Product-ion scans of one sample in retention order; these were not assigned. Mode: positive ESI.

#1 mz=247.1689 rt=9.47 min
247.1693 | 1.000; 145.1010 | 0.372
159.1167 | 0.367; 201.1635 | 0.301
229.1589 | 0.285; 191.1063 | 0.216
201.1271 | 0.212; 187.1476 | 0.210
229.1219 | 0.202; 187.1120 | 0.195
105.0699 | 0.185; 119.0854 | 0.177
131.0850 | 0.175; 205.1225 | 0.172
107.0853 | 0.149; 203.1255 | 0.140
133.1011 | 0.134; 124.0867 | 0.133
173.1320 | 0.131; 173.0963 | 0.115
93.0698 | 0.114; 121.1010 | 0.113

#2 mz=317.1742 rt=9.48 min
317.1735 | 1.000; 299.1635 | 0.361
271.1688 | 0.323; 119.0853 | 0.252
105.0698 | 0.224; 109.1010 | 0.221
137.0960 | 0.205; 107.0854 | 0.187
299.1998 | 0.186; 95.0854 | 0.181
121.1009 | 0.172; 145.1009 | 0.157
171.1167 | 0.154; 81.0699 | 0.150
133.1010 | 0.148; 285.1592 | 0.143
157.1009 | 0.139; 143.0339 | 0.138
253.1581 | 0.137; 93.0698 | 0.133
151.0749 | 0.132; 281.1532 | 0.131

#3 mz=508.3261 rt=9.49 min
104.1068 | 1.000; 508.3265 | 0.722
132.1017 | 0.237; 178.1072 | 0.051
86.0964 | 0.043

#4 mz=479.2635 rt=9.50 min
219.1742 | 1.000; 191.1064 | 0.787
135.0803 | 0.571; 195.1012 | 0.568
121.0645 | 0.533; 125.0595 | 0.401
443.2418 | 0.380; 461.2512 | 0.370
149.0957 | 0.366; 95.0491 | 0.365
93.0696 | 0.340; 151.0754 | 0.332
81.0699 | 0.302; 163.1115 | 0.301
139.0750 | 0.286; 109.0646 | 0.267
123.0806 | 0.264; 173.0961 | 0.260
105.0697 | 0.248; 145.1015 | 0.239
131.0855 | 0.226; 203.1429 | 0.221

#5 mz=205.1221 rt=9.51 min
205.1221 | 1.000; 159.1167 | 0.337
105.0697 | 0.282; 187.1115 | 0.233
91.0541 | 0.195; 131.0854 | 0.125
145.1010 | 0.106; 163.1115 | 0.101
119.0857 | 0.054; 121.1010 | 0.050
147.0801 | 0.044; 177.1273 | 0.044
107.0854 | 0.043; 161.1320 | 0.038
117.0695 | 0.036; 149.0961 | 0.034
135.0808 | 0.034; 155.0852 | 0.032
163.0753 | 0.032; 133.1008 | 0.030
93.0696 | 0.027; 149.0594 | 0.027

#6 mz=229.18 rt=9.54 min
155.1428 | 1.000; 197.1533 | 0.833
141.0908 | 0.726; 137.1323 | 0.406
123.0803 | 0.397; 95.0854 | 0.342
169.1585 | 0.211; 81.0699 | 0.094
83.0855 | 0.093; 151.1480 | 0.075
99.0804 | 0.051; 139.1116 | 0.043
127.1114 | 0.041; 113.0959 | 0.028
109.1010 | 0.027; 97.1011 | 0.021

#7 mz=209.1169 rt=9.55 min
191.1064 | 1.000; 209.1168 | 0.167
163.1117 | 0.057; 121.1010 | 0.047
107.0854 | 0.045; 149.0960 | 0.042
93.0698 | 0.036; 153.0912 | 0.035
145.1012 | 0.032; 135.1165 | 0.031
162.0676 | 0.029; 135.0804 | 0.028
121.0647 | 0.024; 95.0855 | 0.022
153.1274 | 0.021

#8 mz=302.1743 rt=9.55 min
153.0908 | 1.000; 302.1744 | 0.932
284.1638 | 0.343; 181.1220 | 0.277
209.1170 | 0.205; 228.1380 | 0.120
125.0960 | 0.092; 107.0854 | 0.082
165.1273 | 0.071; 163.1116 | 0.059
191.1064 | 0.056; 135.0803 | 0.048
169.1041 | 0.048; 204.1384 | 0.039
256.1703 | 0.034; 215.1097 | 0.031
94.0650 | 0.030; 266.1535 | 0.027
153.1250 | 0.022; 95.0853 | 0.022

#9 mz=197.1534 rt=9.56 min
141.0908 | 1.000; 123.0803 | 0.845
95.0854 | 0.800; 137.1323 | 0.561
155.1428 | 0.546; 197.1532 | 0.483
83.0855 | 0.225; 81.0699 | 0.198
179.1063 | 0.150; 99.0803 | 0.145
151.1480 | 0.125; 109.1011 | 0.111
133.1012 | 0.068; 135.1165 | 0.068
107.0853 | 0.063; 97.1011 | 0.060
161.0961 | 0.053; 169.1586 | 0.044
123.0442 | 0.043; 93.0698 | 0.040
137.0595 | 0.037; 137.0960 | 0.037

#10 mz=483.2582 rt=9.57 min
237.1118 | 1.000; 209.1167 | 0.491
293.1739 | 0.304; 465.2500 | 0.162
173.0808 | 0.132; 181.0493 | 0.076
81.0699 | 0.072; 447.3455 | 0.067
95.0853 | 0.066; 153.0549 | 0.061
133.1012 | 0.059; 83.0490 | 0.058
109.0649 | 0.058; 109.1011 | 0.056
119.0856 | 0.055; 107.0857 | 0.052
125.0599 | 0.049; 191.1056 | 0.049
166.1591 | 0.048; 149.0955 | 0.048
171.1170 | 0.046; 111.0435 | 0.046

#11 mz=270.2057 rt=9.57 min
83.0855 | 1.000; 139.1479 | 0.430
81.0699 | 0.150; 97.1010 | 0.114
104.0704 | 0.067; 270.2058 | 0.045
167.1427 | 0.022

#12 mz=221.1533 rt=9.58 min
221.1532 | 1.000; 161.1322 | 0.228
147.1166 | 0.156; 133.1010 | 0.105
119.0853 | 0.095; 189.1268 | 0.073
161.0959 | 0.066; 105.0697 | 0.058
175.1116 | 0.053; 179.1064 | 0.048
175.1479 | 0.044; 151.0752 | 0.042
145.1006 | 0.041; 203.1425 | 0.040
85.0283 | 0.039; 121.1010 | 0.038
147.0803 | 0.037; 179.1427 | 0.037
95.0855 | 0.035; 165.0908 | 0.035
107.0854 | 0.034; 137.0959 | 0.033

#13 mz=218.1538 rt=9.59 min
120.0441 | 1.000; 218.1537 | 0.630
200.1429 | 0.375; 158.0962 | 0.126
171.1039 | 0.079; 130.0648 | 0.045
106.0649 | 0.043; 148.1118 | 0.042
118.0648 | 0.034; 156.0805 | 0.031
92.0492 | 0.029; 172.1116 | 0.028
134.0597 | 0.027; 144.0805 | 0.024
164.1066 | 0.023

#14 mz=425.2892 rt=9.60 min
109.1011 | 1.000; 95.0490 | 0.335
155.0701 | 0.315; 81.0699 | 0.135
193.1584 | 0.132; 93.0698 | 0.117
83.0492 | 0.105; 159.1166 | 0.103
121.1010 | 0.099; 135.1166 | 0.097
109.0646 | 0.096; 123.1166 | 0.096
151.1117 | 0.087; 95.0854 | 0.079
107.0853 | 0.078; 137.0596 | 0.075
177.1271 | 0.051; 167.1429 | 0.051
145.1009 | 0.051; 205.1223 | 0.051
195.1376 | 0.046; 105.0698 | 0.046

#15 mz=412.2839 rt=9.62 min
112.0755 | 1.000; 96.0807 | 0.553
394.2735 | 0.475; 119.0854 | 0.403
147.1165 | 0.398; 204.1018 | 0.381
93.0698 | 0.346; 81.0700 | 0.316
109.1011 | 0.293; 105.0697 | 0.237
107.0854 | 0.234; 188.1070 | 0.234
269.1901 | 0.232; 136.0753 | 0.219
124.0757 | 0.216; 157.1014 | 0.212
145.1009 | 0.206; 121.1013 | 0.197
159.1167 | 0.193; 377.2717 | 0.188
133.1009 | 0.184; 91.0543 | 0.180

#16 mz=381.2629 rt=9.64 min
147.1166 | 1.000; 81.0700 | 0.854
105.0698 | 0.686; 95.0854 | 0.485
91.0541 | 0.458; 381.2595 | 0.417
119.0852 | 0.416; 121.1008 | 0.363
145.0426 | 0.350; 129.0472 | 0.292
93.0697 | 0.289; 79.0543 | 0.269
107.0853 | 0.260; 143.0704 | 0.150
133.1011 | 0.142; 97.0645 | 0.133
115.0750 | 0.131; 363.3184 | 0.114
159.1165 | 0.113; 109.0644 | 0.110
145.1012 | 0.105; 171.0627 | 0.102

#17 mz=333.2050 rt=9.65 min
333.2073 | 1.000; 315.1946 | 0.564
91.0541 | 0.473; 185.0958 | 0.340
287.1997 | 0.332; 95.0855 | 0.321
107.0855 | 0.289; 315.1578 | 0.253
119.0858 | 0.241; 109.1013 | 0.230
135.1169 | 0.218; 297.1845 | 0.218
273.1844 | 0.216; 241.2720 | 0.213
121.1011 | 0.207; 133.1012 | 0.187
173.1322 | 0.184; 145.1011 | 0.176
159.1169 | 0.167; 171.1170 | 0.166
81.0700 | 0.163; 269.1898 | 0.160

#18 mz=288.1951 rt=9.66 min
288.1951 | 1.000; 106.0861 | 0.921
88.0756 | 0.489; 148.1119 | 0.247
227.2003 | 0.216; 216.1381 | 0.124
270.1847 | 0.082; 228.1382 | 0.052
242.1898 | 0.052; 95.0855 | 0.038
270.2427 | 0.037; 167.1430 | 0.035
242.1533 | 0.031; 113.0960 | 0.031
106.0658 | 0.028; 216.1035 | 0.025
109.1011 | 0.021

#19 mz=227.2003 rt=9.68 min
95.0854 | 1.000; 109.1011 | 0.970
151.1480 | 0.885; 191.1791 | 0.702
121.1010 | 0.610; 149.1324 | 0.568
135.1166 | 0.524; 123.1166 | 0.435
107.0854 | 0.373; 83.0855 | 0.278
81.0699 | 0.244; 85.0648 | 0.176
93.0698 | 0.128; 99.0803 | 0.125
97.1011 | 0.119; 227.2000 | 0.115
127.1116 | 0.089; 111.1166 | 0.082
125.0959 | 0.074; 139.1115 | 0.073
153.1270 | 0.067; 113.0959 | 0.055

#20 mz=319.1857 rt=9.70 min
123.1166 | 1.000; 84.0443 | 0.668
125.0958 | 0.560; 122.1088 | 0.370
83.0491 | 0.322; 107.0853 | 0.289
170.1172 | 0.260; 86.0599 | 0.258
140.1192 | 0.139; 115.0387 | 0.132
81.0699 | 0.118; 83.0855 | 0.117
112.0880 | 0.090; 139.1115 | 0.075
85.0647 | 0.060; 124.0755 | 0.057
97.1010 | 0.057; 82.0777 | 0.050
109.1010 | 0.042; 95.0853 | 0.041
126.0911 | 0.032; 114.0547 | 0.030

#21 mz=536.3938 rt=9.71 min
536.3940 | 1.000; 500.3724 | 0.812
518.3832 | 0.576; 482.3618 | 0.365
98.0963 | 0.086; 206.1547 | 0.036
290.2131 | 0.020; 280.1904 | 0.019
150.1279 | 0.019; 164.1434 | 0.018
95.0854 | 0.018; 119.0853 | 0.017

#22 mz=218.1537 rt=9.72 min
218.1537 | 1.000; 125.0959 | 0.654
200.1431 | 0.272; 120.0442 | 0.188
146.0961 | 0.180; 106.0649 | 0.082
172.1115 | 0.082; 107.0853 | 0.082
94.0650 | 0.076; 162.1272 | 0.075
81.0700 | 0.040; 158.0962 | 0.038
171.1042 | 0.032; 93.0572 | 0.028
83.0491 | 0.025; 130.0648 | 0.025
120.0809 | 0.024; 97.0645 | 0.021
144.0804 | 0.017; 79.0543 | 0.015
105.0698 | 0.014; 132.0806 | 0.014

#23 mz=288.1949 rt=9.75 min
200.1429 | 1.000; 218.1536 | 0.554
125.0958 | 0.376; 146.0961 | 0.351
288.1949 | 0.300; 232.1691 | 0.267
162.1274 | 0.253; 106.0649 | 0.108
164.1067 | 0.107; 172.1117 | 0.094
171.1038 | 0.039; 94.0649 | 0.039
156.0805 | 0.021; 144.0805 | 0.020

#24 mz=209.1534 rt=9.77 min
209.1533 | 1.000; 109.1012 | 0.199
107.0853 | 0.197; 153.0906 | 0.197
111.1167 | 0.188; 121.1010 | 0.149
123.1168 | 0.133; 191.1062 | 0.118
95.0854 | 0.110; 149.1322 | 0.107
163.1478 | 0.097; 191.1430 | 0.097
135.1166 | 0.092; 99.0437 | 0.089
135.0803 | 0.086; 167.1063 | 0.085
149.0961 | 0.084; 93.0700 | 0.081
81.0699 | 0.080; 125.0963 | 0.070
84.9596 | 0.056; 139.0749 | 0.052

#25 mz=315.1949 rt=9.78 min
315.1944 | 1.000; 297.1839 | 0.506
127.0751 | 0.226; 95.0853 | 0.216
171.1166 | 0.201; 269.1892 | 0.198
145.1013 | 0.195; 107.0851 | 0.184
121.1010 | 0.178; 113.0594 | 0.171
133.1009 | 0.168; 159.1165 | 0.167
119.0854 | 0.166; 81.0699 | 0.163
157.1012 | 0.162; 105.0700 | 0.162
251.1791 | 0.153; 109.1011 | 0.150
93.0697 | 0.149; 255.1375 | 0.148
135.1168 | 0.147; 95.0489 | 0.143

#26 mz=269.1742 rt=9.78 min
195.1376 | 1.000; 109.1010 | 0.198
149.1322 | 0.123; 139.0751 | 0.122
269.1734 | 0.121; 151.1479 | 0.112
135.0802 | 0.111; 167.1428 | 0.092
137.0959 | 0.092; 193.1585 | 0.088
191.1426 | 0.071; 95.0854 | 0.058
107.0854 | 0.050; 125.0959 | 0.048
237.1482 | 0.043; 175.1481 | 0.040
251.2000 | 0.031; 111.0802 | 0.028
153.0907 | 0.028; 121.1009 | 0.026
135.1166 | 0.026; 123.0801 | 0.026

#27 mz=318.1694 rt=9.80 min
256.1327 | 1.000; 285.1716 | 0.871
258.1120 | 0.228; 284.1639 | 0.144
165.0545 | 0.130; 318.1706 | 0.109
238.1222 | 0.095; 259.1199 | 0.090
272.1276 | 0.085; 244.0967 | 0.044
228.1383 | 0.031; 270.1484 | 0.029
267.1613 | 0.027

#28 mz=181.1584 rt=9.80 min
181.1584 | 1.000; 125.0959 | 0.883
97.0647 | 0.192; 111.0803 | 0.123
107.0854 | 0.091; 121.1011 | 0.073
135.1166 | 0.051; 93.0697 | 0.050
81.0699 | 0.046; 163.1116 | 0.046
139.1115 | 0.042; 83.0491 | 0.038
95.0854 | 0.034; 125.0598 | 0.033
123.1167 | 0.033; 135.0805 | 0.030
163.1481 | 0.030; 109.1011 | 0.026
123.0801 | 0.025; 83.0856 | 0.024
79.0542 | 0.019

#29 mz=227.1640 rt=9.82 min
227.1642 | 1.000; 109.1011 | 0.988
95.0854 | 0.663; 151.1479 | 0.515
149.1323 | 0.497; 123.1166 | 0.492
121.1011 | 0.472; 191.1792 | 0.437
135.1165 | 0.415; 107.0853 | 0.369
186.1856 | 0.310; 93.0697 | 0.277
195.1378 | 0.257; 81.0700 | 0.241
139.0751 | 0.239; 171.1013 | 0.217
100.1120 | 0.211; 125.0959 | 0.194
83.0855 | 0.181; 111.0804 | 0.170
167.1430 | 0.164; 85.0646 | 0.161

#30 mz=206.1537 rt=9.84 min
188.1431 | 1.000; 206.1537 | 0.487
146.0962 | 0.276; 132.0806 | 0.199
93.0572 | 0.138; 94.0650 | 0.127
118.0650 | 0.121; 159.1040 | 0.094
104.0493 | 0.088; 158.0963 | 0.049
130.0649 | 0.046; 95.0854 | 0.044
145.0884 | 0.041; 106.0650 | 0.036
160.1117 | 0.032; 144.0806 | 0.031

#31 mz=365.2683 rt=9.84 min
97.1011 | 1.000; 173.1322 | 0.959
95.0854 | 0.570; 131.0857 | 0.481
159.1165 | 0.435; 145.1007 | 0.432
105.0698 | 0.426; 109.1009 | 0.418
329.2455 | 0.417; 107.0856 | 0.415
161.1319 | 0.410; 119.0855 | 0.390
121.1010 | 0.378; 81.0700 | 0.368
185.1321 | 0.365; 171.1169 | 0.308
133.1010 | 0.291; 187.1481 | 0.284
93.0699 | 0.254; 266.1668 | 0.247
157.1010 | 0.235; 99.0441 | 0.225

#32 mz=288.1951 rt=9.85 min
200.1431 | 1.000; 218.1538 | 0.604
167.1428 | 0.356; 125.0959 | 0.283
172.1118 | 0.163; 146.0963 | 0.078
288.1953 | 0.065; 260.2002 | 0.063
162.1276 | 0.054; 232.1693 | 0.043
164.1068 | 0.035; 144.0806 | 0.033
149.1324 | 0.030; 107.0854 | 0.027
94.0650 | 0.026; 242.1895 | 0.025

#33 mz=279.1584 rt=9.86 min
149.0233 | 1.000; 261.1483 | 0.813
279.1562 | 0.665; 107.0854 | 0.374
95.0854 | 0.358; 177.0909 | 0.350
121.1009 | 0.333; 261.1840 | 0.307
109.1010 | 0.304; 119.0854 | 0.301
219.1374 | 0.300; 109.0645 | 0.295
81.0700 | 0.295; 161.0963 | 0.276
235.1690 | 0.249; 159.1165 | 0.247
93.0697 | 0.240; 105.0697 | 0.234
133.1009 | 0.233; 201.1270 | 0.231
121.0647 | 0.215; 145.1010 | 0.200

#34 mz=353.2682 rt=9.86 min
287.2360 | 1.000; 317.2469 | 0.719
119.0855 | 0.636; 175.1480 | 0.620
299.2359 | 0.545; 187.1478 | 0.489
145.1010 | 0.468; 107.0854 | 0.453
133.1010 | 0.442; 173.1324 | 0.423
109.1011 | 0.412; 159.1166 | 0.374
95.0854 | 0.350; 199.1477 | 0.328
201.1634 | 0.323; 105.0698 | 0.320
121.1010 | 0.288; 157.1011 | 0.265
185.1324 | 0.263; 81.0700 | 0.258
335.2588 | 0.250; 193.1586 | 0.218

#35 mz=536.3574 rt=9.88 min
104.1069 | 1.000; 536.3575 | 0.699
132.1017 | 0.229; 178.1071 | 0.056
86.0964 | 0.047

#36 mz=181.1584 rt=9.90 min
181.1585 | 1.000; 111.0804 | 0.272
125.0960 | 0.177; 97.0648 | 0.074
107.0855 | 0.065; 121.1011 | 0.060
93.0698 | 0.034; 81.0699 | 0.034
135.1167 | 0.032; 163.1113 | 0.027
95.0854 | 0.027; 83.0491 | 0.027
83.0856 | 0.025; 135.0801 | 0.022
123.1166 | 0.021; 139.1115 | 0.021
163.1479 | 0.020; 125.0599 | 0.018
116.9716 | 0.016; 163.0756 | 0.016
123.0800 | 0.014; 79.0544 | 0.014

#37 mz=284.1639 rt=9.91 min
266.1534 | 1.000; 284.1639 | 0.809
186.1275 | 0.159; 237.1145 | 0.104
228.1382 | 0.093; 242.1535 | 0.076
210.1273 | 0.045; 236.1067 | 0.037
214.1589 | 0.034; 111.0802 | 0.028
224.1432 | 0.024

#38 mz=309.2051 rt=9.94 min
253.1429 | 1.000; 123.0802 | 0.323
193.1220 | 0.246; 107.0854 | 0.237
121.1011 | 0.220; 133.1014 | 0.207
119.0852 | 0.207; 197.0801 | 0.206
109.1008 | 0.198; 291.1952 | 0.178
95.0854 | 0.167; 249.1847 | 0.165
93.0695 | 0.164; 159.1165 | 0.161
85.0647 | 0.157; 173.1322 | 0.154
105.0697 | 0.154; 137.0590 | 0.151
175.1115 | 0.151; 111.0803 | 0.150
81.0698 | 0.148; 109.0644 | 0.146

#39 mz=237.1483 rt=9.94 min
237.1485 | 1.000; 153.0909 | 0.413
219.1377 | 0.330; 209.1533 | 0.181
135.0802 | 0.132; 173.1323 | 0.128
127.0752 | 0.127; 191.1425 | 0.112
175.1478 | 0.109; 107.0854 | 0.087
123.0803 | 0.081; 121.1011 | 0.076
145.1009 | 0.074; 95.0853 | 0.063
133.1009 | 0.063; 119.0852 | 0.060
81.0698 | 0.056; 105.0698 | 0.055
159.1166 | 0.053; 149.0959 | 0.052
109.0647 | 0.050; 177.1272 | 0.048

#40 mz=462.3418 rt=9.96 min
104.1068 | 1.000; 462.3419 | 0.951
132.1017 | 0.192; 86.0965 | 0.035

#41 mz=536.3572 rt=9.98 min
104.1068 | 1.000; 536.3586 | 0.695
132.1018 | 0.182; 86.0963 | 0.037
109.1010 | 0.025

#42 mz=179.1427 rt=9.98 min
179.1427 | 1.000; 121.1010 | 0.366
161.1322 | 0.299; 109.1011 | 0.297
109.0647 | 0.177; 95.0854 | 0.164
107.0853 | 0.158; 123.0802 | 0.149
119.0854 | 0.131; 105.0699 | 0.130
133.1008 | 0.101; 95.0490 | 0.099
85.0648 | 0.077; 81.0699 | 0.067
137.0959 | 0.060; 93.0697 | 0.054
151.0753 | 0.047; 135.1163 | 0.045
151.1114 | 0.043; 161.0961 | 0.042
137.1319 | 0.039; 91.0540 | 0.037

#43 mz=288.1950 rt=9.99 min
167.1428 | 1.000; 200.1431 | 0.565
242.1897 | 0.447; 288.1963 | 0.361
218.1536 | 0.324; 125.0960 | 0.321
260.2004 | 0.209; 146.0958 | 0.148
232.1699 | 0.142; 214.1578 | 0.125
164.1063 | 0.108; 149.1322 | 0.097
172.1119 | 0.090; 107.0852 | 0.083
109.1008 | 0.070; 162.1277 | 0.068
270.1861 | 0.068; 95.0854 | 0.065
83.0854 | 0.063; 185.1531 | 0.062
81.0698 | 0.062; 119.0848 | 0.051

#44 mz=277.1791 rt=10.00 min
165.0545 | 1.000; 147.0439 | 0.716
221.1171 | 0.486; 203.1063 | 0.188
259.1689 | 0.061; 277.1793 | 0.036

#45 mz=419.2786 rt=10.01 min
419.2792 | 1.000; 209.1168 | 0.358
181.1221 | 0.297; 321.1695 | 0.064
107.0852 | 0.050; 95.0854 | 0.043
135.0804 | 0.040; 97.1008 | 0.039
93.0698 | 0.037; 105.0698 | 0.036
125.0962 | 0.035; 85.0648 | 0.033
109.1011 | 0.032; 123.0804 | 0.031
145.1013 | 0.031; 137.0962 | 0.031
95.0490 | 0.030; 81.0699 | 0.029
133.1015 | 0.029; 113.0596 | 0.028
119.0856 | 0.028; 191.1063 | 0.028

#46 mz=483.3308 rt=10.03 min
125.0596 | 1.000; 143.0701 | 0.591
83.0492 | 0.527; 465.3208 | 0.522
135.1167 | 0.515; 95.0854 | 0.488
109.1011 | 0.356; 81.0699 | 0.354
107.0854 | 0.346; 121.1010 | 0.345
147.1165 | 0.304; 133.1010 | 0.304
429.2993 | 0.300; 93.0698 | 0.281
145.1008 | 0.278; 175.1479 | 0.277
447.3027 | 0.266; 119.0854 | 0.264
286.2457 | 0.264; 159.1165 | 0.251
173.1319 | 0.239; 189.1633 | 0.214

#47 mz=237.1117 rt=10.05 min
209.1170 | 1.000; 181.0493 | 0.724
237.1115 | 0.676; 153.0545 | 0.425
111.0439 | 0.368; 191.1063 | 0.258
195.1013 | 0.173; 219.1012 | 0.129
163.0388 | 0.126; 125.0595 | 0.114
111.0802 | 0.111; 181.1219 | 0.096
83.0491 | 0.086; 163.1113 | 0.082
135.0438 | 0.081; 125.0231 | 0.078
121.1008 | 0.063; 93.0697 | 0.057
149.0960 | 0.057; 145.1010 | 0.057
177.0908 | 0.055; 139.0389 | 0.049

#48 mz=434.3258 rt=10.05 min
112.1119 | 1.000; 434.3264 | 0.680
416.3159 | 0.258; 398.3057 | 0.049
93.0698 | 0.043; 177.1636 | 0.033
121.1009 | 0.028; 95.0853 | 0.026
177.1276 | 0.026; 107.0852 | 0.025
83.0854 | 0.022

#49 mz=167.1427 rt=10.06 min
167.1429 | 1.000; 125.0960 | 0.216
107.0854 | 0.117; 109.1011 | 0.107
84.9597 | 0.098; 149.1323 | 0.080
111.0803 | 0.077; 121.1010 | 0.066
93.0698 | 0.064; 139.1116 | 0.061
81.0699 | 0.059; 97.0647 | 0.055
123.1166 | 0.051; 95.0854 | 0.039
83.0491 | 0.025; 85.0647 | 0.023
79.0543 | 0.021; 83.0856 | 0.020
102.9703 | 0.014; 97.1010 | 0.010
105.0696 | 0.009; 99.0802 | 0.008

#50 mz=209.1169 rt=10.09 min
191.1062 | 1.000; 209.1159 | 0.504
163.1115 | 0.366; 107.0854 | 0.169
121.1008 | 0.130; 149.0960 | 0.127
135.0802 | 0.123; 109.1009 | 0.102
93.0698 | 0.098; 145.1007 | 0.097
153.0906 | 0.094; 153.0543 | 0.094
181.1215 | 0.086; 135.1166 | 0.085
111.0439 | 0.084; 191.1417 | 0.075
95.0853 | 0.073; 105.0697 | 0.070
125.0595 | 0.068; 149.1317 | 0.058
81.0697 | 0.057; 173.1317 | 0.055

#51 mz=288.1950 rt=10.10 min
167.1429 | 1.000; 288.1959 | 0.414
200.1429 | 0.225; 260.2003 | 0.214
125.0958 | 0.172; 218.1536 | 0.140
270.1846 | 0.130; 148.1117 | 0.126
146.0956 | 0.090; 95.0854 | 0.089
242.1905 | 0.084; 214.1579 | 0.080
109.1010 | 0.071; 98.0600 | 0.057
122.0601 | 0.050; 149.1324 | 0.049
106.0650 | 0.049; 94.0650 | 0.045
81.0699 | 0.042; 132.0804 | 0.041
232.1693 | 0.040; 121.1010 | 0.040

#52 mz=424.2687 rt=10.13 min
407.2426 | 1.000; 379.2477 | 0.714
223.0963 | 0.588; 83.0855 | 0.504
307.1530 | 0.442; 305.1740 | 0.433
389.2325 | 0.375; 231.1013 | 0.262
424.2658 | 0.252; 287.1624 | 0.201
235.0965 | 0.194; 205.0852 | 0.194
291.1570 | 0.154; 333.1698 | 0.135
263.1632 | 0.131; 361.2374 | 0.128
215.1438 | 0.109; 371.2192 | 0.107
109.1008 | 0.103; 245.1530 | 0.099
133.1010 | 0.099; 319.1536 | 0.096

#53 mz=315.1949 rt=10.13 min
315.1945 | 1.000; 187.1114 | 0.657
297.1838 | 0.439; 229.1948 | 0.335
269.1897 | 0.178; 213.1278 | 0.124
109.1011 | 0.104; 107.0854 | 0.101
185.0961 | 0.098; 199.1111 | 0.097
223.1119 | 0.096; 157.1014 | 0.095
81.0699 | 0.095; 105.0696 | 0.093
95.0855 | 0.092; 131.0853 | 0.091
173.1327 | 0.089; 251.1802 | 0.089
195.1163 | 0.088; 279.1731 | 0.086
145.1012 | 0.085; 227.1424 | 0.085

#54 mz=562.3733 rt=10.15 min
104.1069 | 1.000; 562.3736 | 0.725
132.1018 | 0.227; 178.1073 | 0.063
86.0964 | 0.038; 81.0698 | 0.021

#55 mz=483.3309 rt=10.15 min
125.0595 | 1.000; 465.3204 | 0.625
143.0701 | 0.548; 135.1166 | 0.450
83.0492 | 0.445; 95.0854 | 0.384
447.3070 | 0.363; 133.1009 | 0.302
81.0699 | 0.288; 429.2994 | 0.283
107.0854 | 0.271; 147.1165 | 0.269
121.1010 | 0.262; 93.0698 | 0.261
173.1322 | 0.255; 109.1010 | 0.253
145.1009 | 0.246; 159.1166 | 0.239
175.1479 | 0.230; 97.0647 | 0.212
79.0543 | 0.204; 189.1633 | 0.198

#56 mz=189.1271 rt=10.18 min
189.1272 | 1.000; 119.0854 | 0.219
171.1166 | 0.203; 156.0932 | 0.067
147.1167 | 0.066; 133.1011 | 0.064
105.0698 | 0.048; 145.1009 | 0.046
143.0853 | 0.045; 147.0805 | 0.028
161.1322 | 0.023; 161.0959 | 0.013
159.1169 | 0.011; 133.0647 | 0.011
93.0695 | 0.010; 91.0539 | 0.010
131.0852 | 0.008; 95.0851 | 0.008
81.0700 | 0.007; 107.0854 | 0.007
130.0770 | 0.007; 111.8573 | 0.006

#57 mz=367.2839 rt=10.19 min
85.1012 | 1.000; 331.2625 | 0.323
301.2520 | 0.309; 145.1009 | 0.298
119.0853 | 0.298; 237.1113 | 0.250
109.1012 | 0.236; 175.1479 | 0.236
107.0852 | 0.233; 173.1324 | 0.216
313.2513 | 0.214; 95.0854 | 0.211
209.1171 | 0.211; 133.1008 | 0.209
187.1479 | 0.206; 121.1011 | 0.198
159.1165 | 0.197; 161.1326 | 0.190
157.1005 | 0.176; 185.1319 | 0.173
81.0699 | 0.152; 105.0697 | 0.143

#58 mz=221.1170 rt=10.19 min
221.1174 | 1.000; 165.0545 | 0.452
137.0596 | 0.372; 193.1221 | 0.233
161.0958 | 0.189; 179.1065 | 0.118
175.1115 | 0.107; 133.1009 | 0.078
151.1115 | 0.076; 125.0596 | 0.072
203.1062 | 0.052; 147.1166 | 0.051
95.0855 | 0.044; 119.0853 | 0.043
105.0697 | 0.037; 175.1477 | 0.035
111.0438 | 0.032; 95.0491 | 0.030
93.0696 | 0.029; 161.1319 | 0.028
165.0905 | 0.028; 123.0804 | 0.028

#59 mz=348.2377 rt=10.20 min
95.0854 | 1.000; 151.1479 | 0.746
109.1010 | 0.338; 81.0699 | 0.263
211.1689 | 0.130; 271.1897 | 0.126

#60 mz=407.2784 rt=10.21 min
109.1010 | 1.000; 83.0491 | 0.477
193.1584 | 0.461; 95.0490 | 0.374
81.0699 | 0.288; 159.1166 | 0.279
93.0697 | 0.270; 123.1166 | 0.270
121.1010 | 0.251; 151.1115 | 0.245
155.0701 | 0.229; 135.1165 | 0.219
109.0646 | 0.211; 95.0854 | 0.201
145.1010 | 0.198; 389.2692 | 0.190
107.0854 | 0.187; 321.2053 | 0.179
105.0697 | 0.154; 137.0595 | 0.132
133.1010 | 0.128; 133.0646 | 0.120

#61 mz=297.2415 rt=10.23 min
279.2310 | 1.000; 109.1010 | 0.816
141.1271 | 0.741; 142.1306 | 0.664
280.2346 | 0.564; 81.0699 | 0.556
121.1010 | 0.426; 123.1166 | 0.424
95.0854 | 0.416; 137.0959 | 0.390
149.1323 | 0.374; 184.1412 | 0.371
139.1116 | 0.286; 107.0854 | 0.281
122.1043 | 0.275; 183.1377 | 0.251
233.2262 | 0.205; 135.1166 | 0.193
82.0732 | 0.186; 261.2207 | 0.172
124.1199 | 0.166; 262.2242 | 0.165

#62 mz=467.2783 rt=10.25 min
467.2785 | 1.000; 351.1949 | 0.235
411.2159 | 0.206; 365.2104 | 0.099
393.2053 | 0.044; 383.2219 | 0.041
109.1008 | 0.035; 107.0854 | 0.033
93.0698 | 0.024; 81.0699 | 0.022
95.0854 | 0.021; 145.1015 | 0.018
149.0957 | 0.018; 159.1164 | 0.018
133.1008 | 0.011; 171.1167 | 0.011
119.0853 | 0.010; 183.1173 | 0.010
449.2666 | 0.010; 105.0698 | 0.010
83.0857 | 0.010; 135.0800 | 0.010

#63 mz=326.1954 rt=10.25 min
209.1534 | 1.000; 115.0389 | 0.943
195.1011 | 0.690; 253.1067 | 0.520
221.1168 | 0.482; 186.2213 | 0.422
309.2046 | 0.393; 281.1728 | 0.265
309.1685 | 0.255; 153.0910 | 0.230
253.1428 | 0.196; 207.1013 | 0.181
81.0698 | 0.168; 139.0387 | 0.164
183.1012 | 0.161; 165.0907 | 0.141
179.1066 | 0.127; 210.1203 | 0.127
193.1222 | 0.123; 107.0852 | 0.123
175.1110 | 0.114; 225.1119 | 0.114
